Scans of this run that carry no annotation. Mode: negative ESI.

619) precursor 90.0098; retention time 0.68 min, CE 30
(89.0430, 369),(90.0096, 999)

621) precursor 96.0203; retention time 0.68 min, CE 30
(76.9700, 999),(77.9695, 92),(78.9666, 34),(79.9573, 34),(96.0202, 234)

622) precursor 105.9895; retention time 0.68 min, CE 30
(59.9965, 999),(80.9764, 51),(105.9898, 274)

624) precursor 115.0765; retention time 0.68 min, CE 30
(71.0138, 418),(115.0765, 999)

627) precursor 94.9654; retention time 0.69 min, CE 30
(76.9701, 999),(94.9655, 218)

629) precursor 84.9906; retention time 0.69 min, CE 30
(40.0068, 126),(41.0145, 99),(41.9985, 168),(51.8979, 78),(58.9603, 77),(60.8993, 80),(84.9908, 999)

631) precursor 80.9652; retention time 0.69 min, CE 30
(61.9885, 6),(80.9652, 999)

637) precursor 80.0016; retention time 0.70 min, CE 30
(45.0592, 64),(47.9066, 69),(61.9883, 73),(80.0016, 999)

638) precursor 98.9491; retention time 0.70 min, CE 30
(60.9729, 67),(87.9694, 66),(98.9490, 999)

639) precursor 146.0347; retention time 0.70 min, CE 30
(61.9883, 999)

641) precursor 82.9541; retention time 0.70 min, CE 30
(41.0144, 8),(82.9542, 999)

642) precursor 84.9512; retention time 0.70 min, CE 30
(41.9986, 88),(84.9512, 999)

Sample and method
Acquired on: Thermo Orbitrap Exploris 120
Preparation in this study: Cells scraped in cold 80% methanol, sonicated, dried under nitrogen, reconstituted; HILIC (BEH Amide) negative-mode Orbitrap Exploris 120, m/z 70-1050, MS2 HCD; pooled QC injected every 10 runs.
Run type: pooled QC
Run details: material: Tumor cells; chromatography: HILIC; ACQUITY UPLC BEH Amide (150 x 2.1 mm, 1.7 μm)
Project: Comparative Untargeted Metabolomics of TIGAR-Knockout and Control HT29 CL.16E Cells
